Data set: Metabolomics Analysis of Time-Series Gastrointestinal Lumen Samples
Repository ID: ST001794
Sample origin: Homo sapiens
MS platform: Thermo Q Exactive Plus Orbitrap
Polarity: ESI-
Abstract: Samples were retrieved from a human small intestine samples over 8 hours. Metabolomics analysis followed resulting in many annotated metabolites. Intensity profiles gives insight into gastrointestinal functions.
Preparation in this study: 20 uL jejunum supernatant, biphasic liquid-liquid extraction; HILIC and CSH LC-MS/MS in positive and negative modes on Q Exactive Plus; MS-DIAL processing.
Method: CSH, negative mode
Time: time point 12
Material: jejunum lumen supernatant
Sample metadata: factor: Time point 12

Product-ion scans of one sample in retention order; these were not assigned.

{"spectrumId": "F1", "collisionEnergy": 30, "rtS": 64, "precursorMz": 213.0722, "peak_list": {"92.0488": 159, "93.0521": 163, "136.0422": 157, "137.0458": 103, "140.9998": 131, "142.0031": 195, "147.0992": 469, "148.1116": 88, "149.1149": 999, "157.0143": 190}}

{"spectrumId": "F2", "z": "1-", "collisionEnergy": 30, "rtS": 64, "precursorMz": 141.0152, "peak_list": {"73.4223": 430, "100.7098": 445, "104.1903": 472, "104.2004": 511, "141.0191": 999}}

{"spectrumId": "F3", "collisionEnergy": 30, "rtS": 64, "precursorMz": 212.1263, "peak_list": {"92.0489": 338, "134.0264": 51, "136.0420": 276, "140.9998": 343, "146.0958": 534, "148.1115": 999, "156.0107": 224}}

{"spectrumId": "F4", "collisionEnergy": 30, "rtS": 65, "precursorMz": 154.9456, "peak_list": {"154.9456": 999}}

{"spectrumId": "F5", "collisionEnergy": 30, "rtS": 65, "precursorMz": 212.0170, "peak_list": {"92.0489": 298, "136.0421": 219, "140.9997": 349, "146.0956": 460, "148.1115": 999, "156.0109": 183}}

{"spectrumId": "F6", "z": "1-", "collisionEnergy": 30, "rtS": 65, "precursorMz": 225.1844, "peak_list": {"76.9556": 6, "125.9374": 6, "178.0979": 6, "207.1736": 8, "225.1845": 999}}

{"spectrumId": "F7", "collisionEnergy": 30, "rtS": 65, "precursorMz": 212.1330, "peak_list": {"92.0488": 301, "134.0262": 57, "136.0419": 253, "140.9997": 323, "146.0957": 466, "148.1114": 999, "156.0105": 182}}

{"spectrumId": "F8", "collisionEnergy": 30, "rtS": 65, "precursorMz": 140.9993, "peak_list": {"71.9505": 999, "90.7207": 768, "104.9235": 782, "107.7043": 966, "137.7426": 808}}

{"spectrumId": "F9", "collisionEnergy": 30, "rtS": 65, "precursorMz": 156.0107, "peak_list": {"73.0373": 9, "78.9716": 11, "79.9794": 18, "90.8890": 9, "92.0489": 459, "156.0108": 999}}

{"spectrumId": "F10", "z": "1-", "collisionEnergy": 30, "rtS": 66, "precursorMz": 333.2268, "peak_list": {"116.6108": 649, "132.2746": 637, "201.2667": 999, "300.0430": 729}}

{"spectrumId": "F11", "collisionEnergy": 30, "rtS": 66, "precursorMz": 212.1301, "peak_list": {"92.0489": 334, "136.0420": 242, "140.9998": 333, "146.0958": 486, "148.1114": 999, "156.0107": 225}}

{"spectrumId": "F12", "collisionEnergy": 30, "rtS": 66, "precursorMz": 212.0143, "peak_list": {"92.0489": 275, "134.0267": 59, "136.0419": 225, "140.9998": 338, "146.0958": 501, "148.1114": 999, "156.0107": 225, "212.0108": 70}}

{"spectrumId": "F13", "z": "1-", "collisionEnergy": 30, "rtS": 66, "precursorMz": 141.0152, "peak_list": {"72.4479": 585, "74.2857": 615, "74.9004": 561, "77.1453": 585, "101.7789": 652, "109.9280": 611, "118.5941": 561, "126.4078": 567, "131.3425": 556, "141.0183": 999}}

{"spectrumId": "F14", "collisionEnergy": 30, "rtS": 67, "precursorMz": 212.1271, "peak_list": {"92.0489": 271, "134.0256": 43, "136.0419": 211, "140.9997": 293, "146.0957": 479, "148.1114": 999, "156.0108": 210}}

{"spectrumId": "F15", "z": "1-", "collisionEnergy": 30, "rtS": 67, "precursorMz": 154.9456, "peak_list": {"115.1033": 5, "154.9456": 999}}

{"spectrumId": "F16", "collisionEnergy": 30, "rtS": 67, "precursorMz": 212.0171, "peak_list": {"92.0489": 325, "134.0266": 53, "136.0419": 241, "140.9998": 325, "146.0957": 482, "148.1115": 999, "156.0109": 194}}

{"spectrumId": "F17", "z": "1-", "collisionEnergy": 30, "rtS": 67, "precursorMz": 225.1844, "peak_list": {"83.0481": 5, "136.0349": 5, "207.1735": 10, "225.1845": 999}}

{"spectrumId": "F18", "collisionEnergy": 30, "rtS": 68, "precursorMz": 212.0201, "peak_list": {"92.0488": 301, "134.0263": 57, "136.0421": 230, "140.9998": 332, "146.0957": 456, "148.1114": 999, "156.0107": 215}}

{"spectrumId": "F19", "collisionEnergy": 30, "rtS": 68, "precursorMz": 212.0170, "peak_list": {"92.0489": 306, "134.0262": 56, "136.0420": 217, "140.9997": 396, "146.0957": 494, "148.1115": 999, "156.0106": 251}}

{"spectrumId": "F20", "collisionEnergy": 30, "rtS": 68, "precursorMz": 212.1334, "peak_list": {"92.0488": 353, "134.0262": 54, "136.0419": 209, "140.9997": 366, "146.0958": 500, "148.1115": 999, "156.0106": 229}}

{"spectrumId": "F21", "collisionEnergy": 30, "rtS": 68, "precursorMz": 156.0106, "peak_list": {"78.9716": 20, "79.9794": 15, "92.0489": 437, "93.0327": 10, "156.0108": 999}}

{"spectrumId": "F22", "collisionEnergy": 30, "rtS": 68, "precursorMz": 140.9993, "peak_list": {"73.6808": 763, "97.9215": 876, "116.7265": 999}}

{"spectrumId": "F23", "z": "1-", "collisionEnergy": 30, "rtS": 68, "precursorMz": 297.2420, "peak_list": {"253.2523": 16, "297.2418": 999}}

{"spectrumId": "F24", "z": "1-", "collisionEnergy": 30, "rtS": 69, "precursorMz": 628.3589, "peak_list": {"78.9406": 27, "242.0784": 35, "285.2581": 54, "328.1905": 32, "328.2362": 31, "329.2469": 999, "554.3239": 467}}

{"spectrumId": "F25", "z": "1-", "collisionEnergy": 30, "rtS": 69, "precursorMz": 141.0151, "peak_list": {"113.6724": 454, "135.1464": 453, "141.0184": 999}}

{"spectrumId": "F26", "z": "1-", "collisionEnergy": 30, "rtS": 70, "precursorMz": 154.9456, "peak_list": {"96.0798": 7, "154.9456": 999}}

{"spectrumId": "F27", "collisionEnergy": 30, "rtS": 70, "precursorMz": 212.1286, "peak_list": {"92.0488": 297, "134.0264": 45, "136.0421": 201, "140.9998": 307, "146.0957": 458, "148.1114": 999, "156.0109": 194}}

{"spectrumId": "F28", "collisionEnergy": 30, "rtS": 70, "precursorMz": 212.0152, "peak_list": {"92.0488": 344, "93.0330": 46, "136.0421": 213, "140.9998": 345, "146.0957": 467, "148.1115": 999, "156.0111": 223, "212.0136": 64}}

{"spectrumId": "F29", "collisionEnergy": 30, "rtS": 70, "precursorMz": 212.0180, "peak_list": {"92.0489": 311, "136.0419": 239, "140.9997": 320, "146.0957": 479, "148.1114": 999, "156.0107": 188}}

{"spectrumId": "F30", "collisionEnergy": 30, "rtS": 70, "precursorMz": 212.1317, "peak_list": {"92.0488": 334, "134.0264": 50, "136.0418": 202, "140.9998": 373, "146.0957": 471, "148.1115": 999, "156.0106": 224, "212.1349": 83}}

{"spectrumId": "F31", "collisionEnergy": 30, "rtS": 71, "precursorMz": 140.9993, "peak_list": {"79.8356": 999, "83.6956": 975}}

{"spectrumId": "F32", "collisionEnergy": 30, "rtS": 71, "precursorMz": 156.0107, "peak_list": {"78.9717": 17, "79.9794": 14, "92.0488": 400, "101.0934": 10, "156.0108": 999}}

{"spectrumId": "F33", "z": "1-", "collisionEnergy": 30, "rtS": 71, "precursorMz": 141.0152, "peak_list": {"77.8703": 718, "128.1093": 611, "141.0190": 999}}

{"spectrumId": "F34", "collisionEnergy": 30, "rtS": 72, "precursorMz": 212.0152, "peak_list": {"92.0489": 289, "134.0262": 58, "136.0419": 241, "140.9997": 296, "146.0957": 456, "148.1114": 999, "156.0109": 228}}

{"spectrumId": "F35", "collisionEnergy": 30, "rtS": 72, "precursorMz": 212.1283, "peak_list": {"92.0488": 350, "134.0264": 49, "136.0418": 254, "140.9998": 378, "146.0957": 540, "148.1115": 999, "156.0108": 225}}

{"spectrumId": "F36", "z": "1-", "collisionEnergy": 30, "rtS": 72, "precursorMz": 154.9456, "peak_list": {"154.9102": 5, "154.9456": 999}}

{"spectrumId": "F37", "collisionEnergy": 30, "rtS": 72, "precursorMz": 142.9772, "peak_list": {"85.1843": 230, "142.9773": 999}}

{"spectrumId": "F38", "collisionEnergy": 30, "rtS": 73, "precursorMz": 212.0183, "peak_list": {"92.0488": 326, "134.0265": 64, "136.0420": 221, "140.9997": 320, "146.0957": 448, "148.1114": 999, "156.0106": 228}}

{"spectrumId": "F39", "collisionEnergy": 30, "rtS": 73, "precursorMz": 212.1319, "peak_list": {"92.0489": 323, "134.0262": 69, "136.0419": 253, "140.9999": 310, "146.0958": 504, "148.1115": 999, "156.0108": 237}}

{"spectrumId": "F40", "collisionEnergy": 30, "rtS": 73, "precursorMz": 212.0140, "peak_list": {"92.0489": 292, "134.0264": 46, "136.0420": 255, "140.9997": 354, "146.0957": 501, "148.1114": 999, "156.0109": 237, "212.0107": 66}}

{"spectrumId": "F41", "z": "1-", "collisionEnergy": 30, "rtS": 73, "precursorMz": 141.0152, "peak_list": {"72.9416": 798, "75.0437": 883, "75.9716": 864, "87.9886": 699, "98.0119": 999, "111.8512": 844, "113.0195": 785, "113.9686": 794, "119.0251": 817}}

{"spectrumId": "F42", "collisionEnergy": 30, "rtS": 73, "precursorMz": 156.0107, "peak_list": {"78.9716": 17, "79.9794": 20, "92.0489": 430, "136.0947": 13, "156.0107": 999}}

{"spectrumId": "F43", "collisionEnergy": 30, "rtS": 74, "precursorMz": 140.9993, "peak_list": {"85.4609": 837, "118.3806": 999}}

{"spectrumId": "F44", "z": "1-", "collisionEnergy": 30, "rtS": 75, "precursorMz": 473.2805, "peak_list": {"89.9886": 7, "98.0054": 8, "250.0073": 8, "427.7507": 9, "473.2804": 999}}

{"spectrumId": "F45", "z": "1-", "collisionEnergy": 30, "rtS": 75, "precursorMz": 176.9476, "peak_list": {"94.9790": 51, "156.9413": 999, "158.9370": 96, "176.9475": 187}}

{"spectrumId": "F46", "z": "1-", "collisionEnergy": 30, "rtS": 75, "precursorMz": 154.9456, "peak_list": {"87.9680": 5, "154.9456": 999}}

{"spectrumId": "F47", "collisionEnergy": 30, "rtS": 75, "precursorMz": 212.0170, "peak_list": {"92.0488": 349, "136.0421": 231, "140.9998": 350, "146.0958": 584, "148.1114": 999, "156.0107": 238}}

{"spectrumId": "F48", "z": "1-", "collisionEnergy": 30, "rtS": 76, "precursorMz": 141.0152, "peak_list": {"79.1771": 454, "84.2311": 492, "137.1526": 535, "141.0185": 999}}

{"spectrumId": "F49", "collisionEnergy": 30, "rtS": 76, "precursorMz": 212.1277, "peak_list": {"92.0490": 315, "134.0266": 70, "136.0419": 281, "140.9996": 318, "146.0958": 465, "148.1114": 999, "156.0106": 195}}

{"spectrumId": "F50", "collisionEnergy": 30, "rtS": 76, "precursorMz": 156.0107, "peak_list": {"78.9715": 22, "79.9795": 47, "92.0489": 477, "142.8822": 12, "156.0108": 999}}

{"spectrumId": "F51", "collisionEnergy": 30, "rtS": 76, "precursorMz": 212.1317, "peak_list": {"92.0488": 294, "134.0264": 58, "136.0419": 214, "140.9996": 294, "146.0958": 433, "148.1115": 999, "156.0107": 215}}

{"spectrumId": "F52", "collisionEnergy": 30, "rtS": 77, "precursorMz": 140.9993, "peak_list": {"90.4930": 818, "93.1618": 853, "114.3156": 999, "134.3263": 985}}

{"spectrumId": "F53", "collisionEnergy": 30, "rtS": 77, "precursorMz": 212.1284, "peak_list": {"92.0489": 307, "134.0267": 57, "136.0419": 240, "140.9997": 324, "146.0957": 433, "148.1114": 999, "156.0107": 220}}

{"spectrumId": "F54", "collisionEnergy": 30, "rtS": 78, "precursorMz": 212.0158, "peak_list": {"92.0488": 346, "134.0262": 58, "136.0420": 272, "140.9997": 352, "146.0957": 498, "148.1114": 999, "156.0109": 205}}

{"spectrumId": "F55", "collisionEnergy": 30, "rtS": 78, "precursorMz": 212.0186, "peak_list": {"92.0488": 332, "134.0265": 66, "136.0419": 274, "140.9998": 356, "146.0957": 497, "148.1114": 999, "156.0107": 250}}

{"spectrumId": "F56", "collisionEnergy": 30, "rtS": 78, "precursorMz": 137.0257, "peak_list": {"75.6483": 87, "76.9684": 104, "94.9788": 999, "102.6794": 90}}

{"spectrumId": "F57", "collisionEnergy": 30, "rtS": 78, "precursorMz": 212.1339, "peak_list": {"92.0488": 317, "134.0266": 51, "136.0423": 226, "140.9998": 340, "146.0958": 499, "148.1114": 999, "156.0109": 218, "212.1352": 78}}

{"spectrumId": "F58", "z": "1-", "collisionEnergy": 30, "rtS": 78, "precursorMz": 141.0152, "peak_list": {"71.9513": 817, "79.9504": 740, "82.9963": 767, "89.1224": 757, "90.0689": 999, "102.1187": 859, "107.8947": 806, "118.1450": 959, "133.1694": 779, "141.0177": 767}}

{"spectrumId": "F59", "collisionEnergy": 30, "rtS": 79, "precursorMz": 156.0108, "peak_list": {"78.9716": 22, "79.9793": 22, "92.0488": 444, "156.0108": 999}}

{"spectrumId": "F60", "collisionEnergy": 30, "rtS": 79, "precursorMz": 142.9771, "peak_list": {"142.9774": 403, "143.0230": 999, "143.0343": 213, "143.1061": 213}}

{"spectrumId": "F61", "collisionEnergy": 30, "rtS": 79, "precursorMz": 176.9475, "peak_list": {"94.9787": 74, "156.9413": 999, "158.9368": 97, "176.9473": 184}}

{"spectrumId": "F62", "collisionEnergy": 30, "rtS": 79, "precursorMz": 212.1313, "peak_list": {"92.0489": 322, "134.0257": 50, "136.0420": 233, "140.9997": 368, "146.0957": 463, "148.1114": 999, "156.0107": 236, "212.1338": 62}}

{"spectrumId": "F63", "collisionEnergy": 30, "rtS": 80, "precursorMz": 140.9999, "peak_list": {"75.8881": 822, "94.5679": 868, "106.2965": 999, "111.8013": 898}}

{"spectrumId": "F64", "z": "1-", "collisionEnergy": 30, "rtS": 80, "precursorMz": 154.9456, "peak_list": {"72.9912": 6, "154.9457": 999}}

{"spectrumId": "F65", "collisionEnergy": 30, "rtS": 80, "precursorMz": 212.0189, "peak_list": {"92.0489": 322, "134.0264": 48, "136.0422": 248, "140.9997": 367, "146.0958": 470, "148.1114": 999, "156.0108": 261}}

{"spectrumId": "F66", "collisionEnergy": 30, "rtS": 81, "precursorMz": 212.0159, "peak_list": {"92.0488": 318, "134.0265": 62, "136.0419": 228, "140.9998": 337, "146.0958": 464, "148.1114": 999, "156.0107": 230}}

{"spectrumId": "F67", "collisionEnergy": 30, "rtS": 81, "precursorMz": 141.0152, "peak_list": {"71.7047": 595, "96.1057": 609, "107.7852": 647, "115.5019": 569, "127.6637": 588, "141.0191": 999}}

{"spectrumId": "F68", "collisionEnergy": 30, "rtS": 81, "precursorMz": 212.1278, "peak_list": {"92.0488": 301, "134.0263": 55, "136.0419": 259, "140.9998": 388, "146.0959": 494, "148.1114": 999, "156.0108": 261, "199.1523": 48}}

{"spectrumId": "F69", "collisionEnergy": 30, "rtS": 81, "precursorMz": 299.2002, "peak_list": {"174.9902": 6, "217.0014": 14, "299.2000": 999}}

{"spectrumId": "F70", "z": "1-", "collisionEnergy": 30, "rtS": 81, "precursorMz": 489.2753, "peak_list": {"283.1090": 999, "489.2741": 23}}

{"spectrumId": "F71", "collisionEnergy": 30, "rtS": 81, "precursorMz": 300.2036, "peak_list": {"75.0488": 13, "75.0539": 6, "197.9986": 16, "300.2035": 999}}

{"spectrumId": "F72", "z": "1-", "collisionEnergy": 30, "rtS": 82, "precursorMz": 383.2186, "peak_list": {"257.2264": 216, "299.1987": 31, "301.2157": 999, "339.1942": 21, "383.2200": 195}}

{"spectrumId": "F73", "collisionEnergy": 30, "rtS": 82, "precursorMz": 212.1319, "peak_list": {"92.0488": 319, "134.0266": 51, "136.0419": 209, "140.9998": 307, "146.0956": 452, "148.1114": 999, "156.0110": 204, "197.1726": 46}}

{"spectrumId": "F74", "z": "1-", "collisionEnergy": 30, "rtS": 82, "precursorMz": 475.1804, "peak_list": {"154.9456": 604, "172.9562": 999, "174.9526": 30, "257.2264": 71, "299.2014": 58, "301.2157": 331, "392.8472": 60}}

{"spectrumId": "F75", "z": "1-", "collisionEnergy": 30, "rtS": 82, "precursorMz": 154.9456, "peak_list": {"136.1206": 8, "154.9456": 999}}

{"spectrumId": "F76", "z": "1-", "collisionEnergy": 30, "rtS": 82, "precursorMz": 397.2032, "peak_list": {"82.9096": 32, "87.0133": 32, "119.9981": 34, "254.9041": 52, "257.2264": 140, "299.1999": 999, "301.2154": 617, "314.8711": 36}}

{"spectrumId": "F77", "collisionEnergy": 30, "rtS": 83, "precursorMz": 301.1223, "peak_list": {"135.1171": 32, "163.1463": 29, "177.0908": 32, "196.8053": 153, "203.1791": 238, "223.1692": 55, "229.1936": 26, "257.2262": 999, "283.2055": 61}}

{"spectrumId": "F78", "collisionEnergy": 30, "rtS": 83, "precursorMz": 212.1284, "peak_list": {"92.0488": 336, "136.0419": 275, "140.9996": 345, "146.0957": 484, "148.1114": 999, "156.0107": 210}}

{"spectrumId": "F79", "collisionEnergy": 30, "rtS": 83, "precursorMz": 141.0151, "peak_list": {"77.7628": 585, "100.7232": 550, "141.0191": 999}}

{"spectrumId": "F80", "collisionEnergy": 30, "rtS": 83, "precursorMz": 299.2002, "peak_list": {"197.0858": 9, "299.2001": 999}}

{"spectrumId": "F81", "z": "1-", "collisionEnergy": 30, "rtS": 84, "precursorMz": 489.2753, "peak_list": {"283.1090": 999, "489.2779": 24}}

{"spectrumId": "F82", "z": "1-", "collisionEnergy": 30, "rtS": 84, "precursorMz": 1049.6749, "peak_list": {"78.9573": 27, "224.0679": 87, "242.0791": 21, "255.2316": 999, "480.3074": 992, "554.3436": 41}}

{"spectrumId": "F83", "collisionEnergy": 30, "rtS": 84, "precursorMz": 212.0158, "peak_list": {"92.0489": 274, "134.0262": 45, "136.0419": 248, "140.9996": 341, "146.0958": 421, "148.1114": 999, "156.0108": 203, "212.0138": 69}}

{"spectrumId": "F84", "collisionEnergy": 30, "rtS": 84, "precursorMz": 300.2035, "peak_list": {"75.0491": 11, "196.8251": 21, "300.2035": 999}}

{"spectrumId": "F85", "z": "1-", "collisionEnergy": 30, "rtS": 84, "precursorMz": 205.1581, "peak_list": {"205.1119": 7, "205.1582": 999}}

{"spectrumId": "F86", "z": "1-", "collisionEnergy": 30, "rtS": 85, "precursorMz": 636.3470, "peak_list": {"141.0152": 999, "151.8519": 24, "153.0659": 21, "255.2330": 74, "480.3070": 23}}

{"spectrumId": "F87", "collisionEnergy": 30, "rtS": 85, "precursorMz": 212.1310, "peak_list": {"92.0488": 303, "134.0263": 53, "136.0420": 197, "140.9997": 308, "146.0958": 450, "148.1114": 999, "156.0108": 213}}

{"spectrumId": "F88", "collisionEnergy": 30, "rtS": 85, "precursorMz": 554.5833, "peak_list": {"78.9573": 36, "224.0678": 91, "255.2315": 999, "480.3073": 420}}

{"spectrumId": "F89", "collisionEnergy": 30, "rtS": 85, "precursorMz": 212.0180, "peak_list": {"92.0488": 325, "134.0266": 49, "136.0420": 254, "140.9997": 293, "146.0958": 479, "148.1114": 999, "156.0106": 224}}

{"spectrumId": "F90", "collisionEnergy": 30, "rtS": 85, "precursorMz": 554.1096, "peak_list": {"78.9574": 29, "224.0680": 95, "255.2316": 999, "480.3074": 432}}

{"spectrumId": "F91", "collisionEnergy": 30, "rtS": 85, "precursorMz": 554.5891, "peak_list": {"78.9574": 38, "224.0678": 88, "255.2316": 999, "480.3075": 340}}

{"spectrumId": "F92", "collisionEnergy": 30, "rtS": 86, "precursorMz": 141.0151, "peak_list": {"73.9922": 574, "92.8901": 619, "114.0083": 638, "141.0191": 999}}

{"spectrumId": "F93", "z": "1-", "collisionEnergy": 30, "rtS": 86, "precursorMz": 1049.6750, "peak_list": {"78.9573": 23, "224.0678": 76, "255.2316": 971, "480.3075": 999, "554.3439": 50}}

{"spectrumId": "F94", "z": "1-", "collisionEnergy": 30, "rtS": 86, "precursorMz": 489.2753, "peak_list": {"283.1091": 999}}

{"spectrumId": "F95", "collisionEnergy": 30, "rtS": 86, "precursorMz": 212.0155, "peak_list": {"92.0489": 296, "136.0419": 258, "140.9999": 376, "146.0958": 480, "148.1113": 999, "156.0106": 230}}

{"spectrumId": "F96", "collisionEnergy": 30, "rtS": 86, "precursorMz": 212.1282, "peak_list": {"92.0489": 293, "136.0419": 233, "140.9999": 358, "146.0959": 469, "148.1115": 999, "156.0106": 209}}

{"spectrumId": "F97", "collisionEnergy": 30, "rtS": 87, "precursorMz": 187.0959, "peak_list": {"97.0640": 54, "125.0954": 999, "187.0960": 596}}

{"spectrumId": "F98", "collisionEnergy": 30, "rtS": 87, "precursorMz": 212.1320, "peak_list": {"92.0489": 295, "134.0263": 73, "136.0418": 228, "140.9998": 356, "146.0958": 450, "148.1115": 999, "156.0107": 207}}

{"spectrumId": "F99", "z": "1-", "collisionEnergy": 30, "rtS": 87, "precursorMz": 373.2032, "peak_list": {"197.2203": 55, "277.2158": 999}}

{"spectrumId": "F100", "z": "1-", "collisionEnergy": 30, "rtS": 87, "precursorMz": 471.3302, "peak_list": {"71.0120": 95, "72.9914": 77, "75.0071": 291, "85.0278": 140, "87.0071": 37, "113.0227": 143, "143.9581": 20, "471.3308": 999}}

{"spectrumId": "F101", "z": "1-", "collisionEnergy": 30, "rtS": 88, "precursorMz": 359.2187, "peak_list": {"277.2159": 999, "359.2184": 147}}

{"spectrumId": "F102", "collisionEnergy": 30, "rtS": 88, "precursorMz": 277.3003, "peak_list": {"233.2263": 999}}

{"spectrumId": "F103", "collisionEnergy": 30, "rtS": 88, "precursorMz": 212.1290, "peak_list": {"92.0489": 323, "134.0262": 49, "136.0419": 240, "140.9996": 366, "146.0957": 534, "148.1114": 999, "156.0107": 209}}

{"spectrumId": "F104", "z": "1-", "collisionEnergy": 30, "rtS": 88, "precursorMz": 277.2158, "peak_list": {"259.2053": 5, "277.2159": 999}}

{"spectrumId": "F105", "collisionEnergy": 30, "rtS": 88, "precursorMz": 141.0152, "peak_list": {"79.6588": 852, "97.1428": 999, "122.1814": 948}}

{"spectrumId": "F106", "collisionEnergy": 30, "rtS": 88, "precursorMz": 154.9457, "peak_list": {"154.9456": 999}}

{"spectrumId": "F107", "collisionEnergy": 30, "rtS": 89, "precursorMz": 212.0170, "peak_list": {"92.0489": 355, "93.0330": 55, "136.0421": 204, "140.9998": 324, "146.0958": 545, "148.1115": 999, "156.0107": 255}}

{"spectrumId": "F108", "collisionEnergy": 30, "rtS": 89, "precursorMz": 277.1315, "peak_list": {"233.2259": 774, "259.2055": 999}}

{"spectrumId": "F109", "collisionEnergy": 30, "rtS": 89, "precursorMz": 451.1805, "peak_list": {"154.9456": 763, "172.9562": 999, "277.2155": 212}}

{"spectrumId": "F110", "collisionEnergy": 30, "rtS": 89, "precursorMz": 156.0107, "peak_list": {"78.9718": 20, "79.9793": 19, "92.0489": 459, "136.9415": 11, "156.0108": 999}}

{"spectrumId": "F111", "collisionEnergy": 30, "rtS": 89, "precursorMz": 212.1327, "peak_list": {"92.0488": 319, "134.0261": 56, "136.0421": 235, "140.9997": 355, "146.0958": 489, "148.1114": 999, "156.0110": 222}}

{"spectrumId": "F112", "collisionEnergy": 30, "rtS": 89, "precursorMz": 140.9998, "peak_list": {"82.8270": 999, "126.8548": 877, "137.5639": 955}}

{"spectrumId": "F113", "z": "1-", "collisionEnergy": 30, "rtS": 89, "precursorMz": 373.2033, "peak_list": {"197.1015": 56, "277.2160": 999, "277.2417": 21}}

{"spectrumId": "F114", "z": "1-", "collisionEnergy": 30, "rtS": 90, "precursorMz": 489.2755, "peak_list": {"283.1090": 999}}

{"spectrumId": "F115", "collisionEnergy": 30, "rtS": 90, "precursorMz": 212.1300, "peak_list": {"92.0489": 353, "134.0263": 54, "136.0422": 207, "140.9996": 360, "146.0957": 519, "148.1115": 999, "156.0108": 218}}

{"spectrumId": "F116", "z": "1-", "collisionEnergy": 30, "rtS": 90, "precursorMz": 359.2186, "peak_list": {"277.2159": 999, "359.2185": 132}}

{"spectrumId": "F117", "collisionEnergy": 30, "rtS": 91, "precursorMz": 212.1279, "peak_list": {"92.0488": 308, "136.0419": 266, "140.9997": 387, "146.0956": 537, "148.1114": 999, "156.0112": 215}}

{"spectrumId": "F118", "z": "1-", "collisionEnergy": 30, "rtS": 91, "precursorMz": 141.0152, "peak_list": {"73.7226": 760, "82.6083": 999, "90.2837": 876, "104.3664": 859}}
